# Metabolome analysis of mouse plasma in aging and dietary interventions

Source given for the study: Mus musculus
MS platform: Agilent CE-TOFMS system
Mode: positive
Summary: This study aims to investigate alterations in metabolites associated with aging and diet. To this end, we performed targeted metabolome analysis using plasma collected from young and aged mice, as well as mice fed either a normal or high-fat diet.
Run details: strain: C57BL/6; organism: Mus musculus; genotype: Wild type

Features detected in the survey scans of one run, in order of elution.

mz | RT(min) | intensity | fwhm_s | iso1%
413.330 | 37.28 | 2.9e3 | 5 | -
101.012 | 37.28 | 2.6e3 | 7 | -
100.076 | 37.28 | 2.5e3 | 105 | -
66.432 | 37.30 | 5.6e3 | 6 | -
311.260 | 37.30 | 4.4e3 | 18 | -
297.238 | 37.30 | 2.6e3 | 8 | -
64.023 | 37.30 | 2.6e3 | 6 | -
66.818 | 37.32 | 3.5e3 | 7 | -
87.084 | 37.32 | 2.6e3 | 11 | -
385.290 | 37.32 | 2.4e3 | 11 | -
165.008 | 37.34 | 2.7e3 | 52 | -
64.019 | 37.36 | 2.5e3 | 4 | -
66.342 | 37.37 | 6.5e3 | 9 | -
116.996 | 37.37 | 5.2e3 | 7 | -
182.032 | 37.37 | 2.8e3 | 53 | -
297.245 | 37.37 | 2.8e3 | 23 | -
107.072 | 37.38 | 3.7e3 | 63 | -
67.209 | 37.38 | 2.8e3 | 8 | -
311.253 | 37.39 | 4.6e3 | 4 | -
66.879 | 37.39 | 3.6e3 | 5 | -
97.202 | 37.40 | 3.2e3 | 13 | -
75.047 | 37.42 | 3.3e3 | 29 | -
182.038 | 37.43 | 2.5e3 | 6 | -
68.016 | 37.45 | 4.0e3 | 9 | -
97.171 | 37.46 | 5.8e3 | 131 | -
83.149 | 37.46 | 2.8e3 | 10 | -
125.039 | 37.47 | 2.8e3 | 45 | -
457.344 | 37.48 | 2.9e3 | 6 | -
64.979 | 37.48 | 2.7e3 | 12 | -
355.287 | 37.49 | 5.2e3 | 7 | -
116.986 | 37.50 | 4.1e3 | 4 | -
66.620 | 37.54 | 4.4e3 | 4 | -
67.389 | 37.54 | 2.4e3 | 7 | -
64.018 | 37.55 | 2.7e3 | 10 | -
65.902 | 37.56 | 9.8e3 | 7 | -
87.084 | 37.56 | 2.4e3 | 9 | -
67.200 | 37.57 | 3.1e3 | 4 | -
487.358 | 37.57 | 3.0e3 | 10 | -
457.278 | 37.57 | 2.3e3 | 7 | -
66.160 | 37.58 | 1.3e4 | 6 | -
84.962 | 37.58 | 3.4e3 | 178 | -
195.028 | 37.58 | 2.6e3 | 25 | -
457.289 | 37.58 | 2.4e3 | 7 | -
116.996 | 37.59 | 5.0e3 | 15 | -
135.028 | 37.59 | 3.7e3 | 68 | -
67.308 | 37.59 | 2.7e3 | 5 | -
137.032 | 37.59 | 2.5e3 | 37 | -
177.012 | 37.59 | 2.5e3 | 32 | -
129.029 | 37.60 | 1.0e4 | 5 | -
66.955 | 37.62 | 3.1e3 | 6 | -
457.344 | 37.62 | 3.0e3 | 16 | 33
101.013 | 37.64 | 2.7e3 | 25 | -
65.939 | 37.65 | 9.6e3 | 8 | -
162.996 | 37.65 | 3.9e3 | 7 | -
66.893 | 37.66 | 3.5e3 | 8 | -
87.080 | 37.66 | 2.6e3 | 8 | -
64.019 | 37.66 | 2.5e3 | 6 | -
65.996 | 37.67 | 8.8e3 | 4 | -
66.465 | 37.67 | 5.3e3 | 8 | -
68.023 | 37.67 | 4.0e3 | 25 | -
183.215 | 37.67 | 2.6e3 | 51 | -
66.681 | 37.68 | 4.3e3 | 5 | -
311.254 | 37.69 | 4.9e3 | 40 | -
67.380 | 37.69 | 2.4e3 | 7 | -
66.534 | 37.70 | 4.8e3 | 6 | -
413.322 | 37.72 | 3.6e3 | 52 | -
66.493 | 37.74 | 5.5e3 | 9 | -
487.365 | 37.75 | 2.9e3 | 18 | -
251.074 | 37.76 | 2.6e3 | 41 | -
66.869 | 37.78 | 3.5e3 | 4 | -
385.297 | 37.78 | 2.5e3 | 27 | -
129.032 | 37.79 | 1.1e4 | 80 | -
66.286 | 37.79 | 7.0e3 | 7 | -
67.232 | 37.79 | 2.8e3 | 5 | -
68.072 | 37.79 | 2.6e3 | 5 | -
93.019 | 37.80 | 6.9e3 | 4 | -
64.018 | 37.80 | 2.6e3 | 10 | -
67.399 | 37.80 | 2.4e3 | 7 | -
163.001 | 37.82 | 3.2e3 | 7 | -
135.024 | 37.83 | 4.1e3 | 6 | -
66.277 | 37.84 | 7.3e3 | 4 | -
83.149 | 37.84 | 2.5e3 | 24 | -
311.260 | 37.85 | 4.1e3 | 7 | -
66.775 | 37.85 | 3.7e3 | 4 | -
65.996 | 37.87 | 8.8e3 | 7 | -
297.244 | 37.87 | 2.9e3 | 34 | -
64.980 | 37.87 | 2.8e3 | 4 | -
66.253 | 37.88 | 7.4e3 | 5 | -
93.023 | 37.89 | 5.4e3 | 9 | -
66.168 | 37.90 | 1.3e4 | 5 | -
137.032 | 37.92 | 2.4e3 | 13 | -
55.037 | 37.93 | 1.0e4 | 7 | -
65.841 | 37.94 | 1.1e4 | 5 | -
135.028 | 37.95 | 4.2e3 | 67 | -
487.366 | 37.95 | 3.1e3 | 9 | -
66.860 | 37.97 | 3.3e3 | 5 | -
64.984 | 37.97 | 2.7e3 | 6 | -
355.287 | 37.98 | 5.1e3 | 5 | -
68.072 | 37.98 | 2.5e3 | 9 | -
163.001 | 37.99 | 3.4e3 | 9 | -
